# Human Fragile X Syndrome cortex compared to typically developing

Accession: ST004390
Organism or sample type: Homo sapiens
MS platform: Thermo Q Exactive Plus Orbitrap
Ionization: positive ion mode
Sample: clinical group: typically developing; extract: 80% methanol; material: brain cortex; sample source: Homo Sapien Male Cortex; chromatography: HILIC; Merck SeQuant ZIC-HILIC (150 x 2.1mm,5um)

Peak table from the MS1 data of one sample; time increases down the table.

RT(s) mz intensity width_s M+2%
294 132.065 6.4e5 19 -
294 143.082 4.0e5 16 -
294 72.045 1.5e5 24 -
294 405.179 1.4e5 19 -
294 95.086 9.9e4 10 -
294 284.961 7.3e4 6 -
294 352.197 6.6e4 19 -
296 250.104 7.2e5 16 -
296 276.180 2.7e5 22 -
296 180.032 1.2e5 14 -
296 277.139 9.2e4 13 -
296 82.066 8.2e4 10 -
297 146.081 5.2e5 20 -
297 255.145 5.0e5 23 -
297 108.045 1.7e5 13 -
297 470.192 8.8e4 14 -
297 89.072 5.5e4 9 -
298 159.100 7.7e5 9 -
298 125.071 5.5e5 16 -
298 243.185 3.9e5 9 -
298 137.107 2.9e5 9 -
298 95.061 2.6e5 54 -
298 94.066 2.3e5 24 -
298 140.126 2.1e5 13 -
298 128.071 1.8e5 186 -
298 175.108 1.4e5 20 -
298 193.134 1.0e5 22 -
298 110.060 9.9e4 17 -
298 262.110 9.9e4 9 -
298 368.424 9.3e4 6 -
300 114.055 7.4e5 29 -
300 210.196 4.1e5 112 -
300 147.113 2.7e5 31 -
300 137.074 2.1e5 28 -
300 157.133 1.5e5 23 -
300 200.092 1.3e5 20 -
300 101.060 1.1e5 14 -
300 365.207 1.0e5 9 -
300 277.118 8.0e4 13 -
301 72.081 6.3e5 55 -
301 278.133 3.4e5 17 -
301 90.092 3.4e5 9 -
301 75.100 2.9e5 7 -
301 144.066 2.6e5 29 -
301 143.118 2.5e5 10 -
301 116.107 2.0e5 24 -
301 98.072 1.8e5 16 -
301 112.095 1.8e5 9 -
301 87.092 1.6e5 16 -
301 284.196 1.3e5 14 -
301 81.045 1.1e5 36 -
301 214.127 1.0e5 11 -
301 201.131 9.8e4 20 -
303 126.066 6.6e5 11 -
303 146.027 4.5e5 44 -
303 158.081 3.7e5 24 -
304 129.102 5.2e5 14 -
304 462.175 3.0e5 30 -
304 244.111 1.1e5 7 -
306 138.054 2.2e5 11 -
306 401.250 1.4e5 16 -
306 86.006 8.4e4 14 -
307 284.143 2.8e5 37 -
307 238.082 1.5e5 26 -
307 127.056 1.4e5 11 -
308 101.041 2.7e5 13 -
308 183.107 2.4e5 20 -
308 157.066 1.3e5 6 -
308 102.055 1.2e5 13 -
310 94.040 7.7e5 21 -
310 193.088 4.6e5 13 -
310 120.019 4.0e5 18 -
310 181.010 3.2e5 23 -
310 142.086 2.1e5 24 -
310 224.114 1.7e5 20 -
310 200.184 1.6e5 165 -
310 268.104 1.5e5 18 -
310 213.094 1.2e5 24 -
311 210.114 3.9e5 16 -
311 176.005 3.6e5 31 -
311 200.054 1.6e5 28 -
311 229.101 1.6e5 20 -
311 274.081 1.5e5 9 -
311 295.075 1.4e5 26 -
313 136.993 7.4e5 18 -
313 208.098 2.3e5 18 -
313 224.038 2.2e5 21 -
314 169.097 6.4e5 24 -
314 152.071 6.0e5 24 -
314 296.063 2.5e5 17 -
314 200.201 1.4e5 16 -
314 114.128 1.2e5 17 -
316 240.109 2.3e5 26 -
316 269.137 1.8e5 17 -
316 284.068 1.1e5 13 -
317 160.025 5.8e5 23 -
317 205.118 3.1e5 43 -
317 134.109 1.8e5 11 -
317 311.031 9.6e4 11 -
318 137.035 8.1e5 17 -
318 133.099 2.9e5 18 -
318 270.146 1.7e5 6 -
318 175.999 1.3e5 10 -
318 370.115 1.1e5 14 -
320 209.092 5.6e5 21 -
320 119.086 4.8e5 13 -
320 177.000 4.2e5 30 -
320 192.065 2.5e5 14 -
320 688.154 2.2e5 44 -
320 94.065 2.2e5 21 -
320 101.060 1.2e5 11 -
321 86.100 2.2e5 13 -
321 159.021 2.1e5 11 -
321 258.108 1.3e5 18 -
321 328.096 1.1e5 24 -
321 298.114 1.0e5 6 -
321 213.159 8.7e4 17 -
323 140.068 2.7e5 23 -
323 307.151 8.1e4 7 -
324 86.094 2.1e5 4 -
324 132.109 2.0e5 28 -
324 132.093 1.0e5 24 -
324 503.413 7.3e4 23 -
325 243.170 2.2e5 26 -
325 98.097 2.1e5 56 -
325 204.132 1.4e5 16 -
325 172.146 6.3e4 9 -
325 174.112 5.5e4 13 -
327 259.103 1.9e5 21 -
327 227.139 8.1e4 7 -
328 118.082 2.4e5 9 -
328 502.409 1.9e5 37 -
328 204.112 1.6e5 7 -
328 377.117 1.3e5 16 -
328 148.097 7.7e4 21 -
328 245.149 7.2e4 11 -
330 133.032 7.7e5 6 -
330 121.072 1.1e5 10 -
330 193.155 9.0e4 23 -
330 241.179 6.8e4 9 -
330 124.036 6.4e4 10 -
331 104.107 3.3e5 7 -
331 239.102 9.1e4 13 -
331 204.226 6.1e4 11 -
331 214.127 5.8e4 17 -
331 109.076 5.2e4 9 -
331 235.080 4.5e4 9 -
333 185.111 6.7e5 10 -
333 85.029 2.1e5 36 -
333 293.056 1.5e5 21 -
333 127.123 8.3e4 17 -
333 321.202 7.2e4 14 -
333 178.035 6.6e4 30 -
333 222.112 5.5e4 13 -
334 118.081 3.8e5 30 -
334 76.076 3.0e5 21 -
334 279.093 3.0e5 13 -
334 182.165 2.7e5 72 -
334 257.053 2.4e5 20 -
334 443.082 9.4e4 10 -
334 117.103 6.4e4 20 -
334 213.138 5.3e4 7 -
335 145.049 1.9e5 19 -
335 239.149 1.1e5 90 -
335 81.045 1.0e5 34 -
335 216.080 9.4e4 17 -
335 307.165 8.7e4 10 -
335 131.162 8.2e4 14 -
335 216.098 7.9e4 17 -
335 255.095 6.8e4 14 -
335 316.284 5.8e4 10 -
335 208.133 5.3e4 10 -
337 502.157 2.3e5 34 -
337 227.114 1.3e5 21 -
337 382.146 1.2e5 29 -
337 417.376 8.7e4 13 -
337 200.049 8.3e4 13 -
337 428.275 6.5e4 9 -
338 328.136 1.8e5 33 -
338 262.110 1.2e5 16 -
338 313.052 1.0e5 31 -
340 72.081 6.5e5 40 -
340 271.074 6.4e5 19 -
340 133.134 3.4e5 19 -
340 303.191 2.1e5 21 -
340 106.087 1.8e5 24 -
340 284.196 8.4e4 17 -
340 193.122 5.6e4 10 -
341 130.086 7.3e5 17 -
341 110.072 2.2e5 41 -
341 80.050 1.6e5 23 -
341 137.107 1.4e5 20 -
341 183.186 1.2e5 14 -
341 577.123 1.1e5 26 -
341 214.119 9.9e4 32 -
341 400.182 8.7e4 9 -
341 211.200 7.8e4 23 -
343 202.071 3.3e5 17 -
343 186.087 2.3e5 23 -
343 124.059 1.4e5 85 -
343 311.133 1.1e5 21 -
343 286.097 1.1e5 31 -
343 275.171 1.1e5 20 -
343 131.118 8.3e4 26 -
343 107.070 7.6e4 36 -
343 281.131 7.1e4 11 -
344 509.160 3.8e5 19 -
344 132.097 3.7e5 20 -
344 118.095 2.2e5 24 -
344 356.191 1.1e5 11 -
344 173.092 9.6e4 11 -
344 86.105 9.2e4 13 -
344 134.118 8.6e4 11 -
344 345.176 8.4e4 11 -
344 115.076 8.4e4 11 -
344 565.186 8.4e4 30 -
344 578.265 8.1e4 14 -
344 176.139 7.1e4 27 -
344 307.053 7.1e4 16 -
345 328.160 7.2e5 31 -
345 132.098 2.8e5 16 -
345 118.073 2.5e5 7 -
345 118.093 2.1e5 23 -
345 274.092 1.4e5 32 -
345 370.233 1.2e5 27 -
345 86.089 1.0e5 19 -
345 132.118 9.7e4 13 -
345 172.169 9.3e4 24 -
345 79.042 8.4e4 17 -
345 525.194 7.6e4 14 -
345 132.053 7.2e4 21 -
347 119.083 4.1e5 26 -
347 131.053 3.7e5 23 -
347 86.100 2.3e5 9 -
347 310.059 1.6e5 19 -
347 270.085 1.4e5 21 -
347 184.064 1.3e5 21 -
347 174.076 1.2e5 23 -
347 231.063 1.1e5 29 -
347 147.076 1.0e5 13 -
347 218.138 1.0e5 16 -
347 86.101 1.0e5 13 -
347 213.160 9.8e4 10 -
347 292.102 8.0e4 11 -
348 235.165 7.8e5 14 -
348 185.111 7.7e5 6 -
348 156.042 7.4e5 9 -
348 119.035 4.2e5 26 -
348 233.113 3.4e5 20 -
348 239.106 2.5e5 16 -
348 257.147 1.8e5 20 -
348 143.118 1.5e5 7 -
348 567.136 1.3e5 20 -
348 347.156 1.1e5 19 -
348 273.121 1.0e5 9 -
348 128.107 9.2e4 45 -
348 232.169 5.3e4 16 -
350 575.124 7.9e5 24 -
350 150.052 3.7e5 11 -
350 141.139 3.4e5 181 -
350 314.146 2.3e5 22 -
350 288.191 1.0e5 23 -
350 91.029 9.6e4 47 -
350 177.134 8.9e4 31 -
350 299.171 6.3e4 13 -
351 87.027 6.7e5 19 -
351 797.211 2.8e5 11 -
351 292.048 1.4e5 21 -
351 118.044 1.4e5 23 -
351 292.066 1.3e5 23 -
351 118.101 1.2e5 17 -
351 127.073 1.2e5 17 -
351 142.086 7.1e4 30 -
353 443.152 3.8e5 17 -
353 106.049 2.8e5 19 -
353 118.098 1.6e5 11 -
353 134.031 1.5e5 16 -
353 105.037 1.4e5 19 -
353 261.127 1.3e5 20 -
353 128.071 1.2e5 65 -
353 105.001 1.0e5 20 -
353 89.071 8.3e4 31 -
353 215.094 7.2e4 11 -
354 157.134 1.9e5 52 -
354 118.077 1.8e5 11 -
354 133.037 1.1e5 14 -
354 188.078 1.1e5 14 -
355 188.128 7.3e5 32 -
355 126.066 4.1e5 19 -
355 150.063 2.5e5 22 -
355 137.064 1.4e5 19 -
355 85.011 1.3e5 16 -
355 316.223 1.3e5 31 -
355 193.133 8.7e4 17 -
355 172.169 8.1e4 52 -
355 341.135 6.8e4 16 -
357 246.090 2.2e5 17 -
357 150.067 1.4e5 20 -
357 144.138 1.1e5 55 -
357 372.151 8.2e4 23 -
357 175.108 8.1e4 29 -
358 159.092 6.5e5 19 17
358 105.057 2.8e5 19 -
358 176.075 2.8e5 20 -
358 231.097 1.9e5 20 -
358 143.073 9.9e4 20 -
358 293.074 9.8e4 30 -
358 194.022 9.7e4 14 -
358 373.322 7.7e4 12 -
360 118.065 7.6e5 20 -
360 132.081 4.4e5 17 -
360 170.060 3.0e5 19 -
360 258.108 2.6e5 24 -
360 130.065 1.2e5 24 -
360 189.067 1.0e5 16 -
360 154.072 1.0e5 16 -
360 142.065 8.3e4 12 -
360 385.255 7.6e4 20 -
361 144.081 6.6e5 19 -
361 227.079 4.2e5 14 -
361 249.061 2.6e5 12 -
361 583.356 1.2e5 49 -
361 89.060 8.5e4 36 -
361 112.087 6.7e4 25 -
363 534.155 2.1e5 16 -
363 273.090 1.8e5 29 -
363 131.162 1.4e5 36 -
363 188.064 1.1e5 6 -
363 211.069 9.1e4 20 -
363 200.128 8.6e4 26 -
363 345.176 8.6e4 17 -
363 235.080 7.6e4 14 -
364 189.087 7.2e5 19 -
364 100.112 5.6e5 181 -
364 512.174 4.7e5 17 -
364 194.085 3.0e5 79 -
364 243.053 1.4e5 13 -
364 284.160 1.4e5 38 -
364 280.162 9.8e4 48 -
364 212.105 9.7e4 27 -
364 115.054 9.1e4 20 -
364 324.217 6.1e4 7 -
365 279.093 3.5e5 9 -
365 178.086 3.1e5 20 -
365 658.568 2.3e5 14 -
365 172.060 1.7e5 22 -
365 294.181 9.9e4 25 -
365 142.086 6.4e4 7 -
367 185.111 7.4e5 12 -
367 158.027 7.1e5 36 -
367 201.087 6.7e5 32 -
367 96.081 4.0e5 214 -
367 112.022 2.0e5 20 -
367 183.186 1.6e5 13 -
367 174.112 1.5e5 22 -
367 212.103 9.5e4 10 -
367 606.002 9.2e4 6 -
367 114.128 9.0e4 22 -
367 129.066 8.0e4 30 -
367 187.116 6.4e4 10 -
367 247.165 5.9e4 14 -
368 246.108 3.4e5 19 -
368 631.252 2.7e5 12 -
368 176.092 2.4e5 43 -
368 217.154 2.3e5 29 -
368 658.828 2.0e5 13 -
368 284.197 1.5e5 29 -
368 122.097 1.1e5 9 -
368 477.162 1.0e5 16 -
368 327.166 9.7e4 52 -
368 142.123 6.6e4 7 -
368 316.284 5.1e4 24 -
370 119.086 5.0e5 57 -
370 179.048 3.6e5 29 -
370 194.102 3.4e5 35 -
370 688.592 2.5e5 17 -
370 130.032 2.4e5 59 -
370 243.185 1.8e5 7 -
370 167.154 1.3e5 50 -
370 120.066 7.7e4 29 -
371 146.980 6.5e5 4 -
371 144.066 4.5e5 38 -
371 307.165 4.4e5 19 -
371 282.048 3.9e5 25 -
371 190.107 3.7e5 62 -
371 148.060 3.3e5 20 -
371 416.373 3.0e5 43 -
371 367.143 2.7e5 22 -
371 150.077 2.3e5 22 -
371 100.051 2.2e5 17 -
371 455.180 1.8e5 23 -
371 173.042 1.5e5 19 -
371 112.046 1.1e5 14 -
371 151.096 1.0e5 40 -
371 125.107 1.0e5 40 -
371 246.079 9.1e4 17 -
371 170.117 7.6e4 6 -
371 120.102 7.4e4 27 -
373 162.112 6.8e5 20 -
373 119.016 5.3e5 16 -
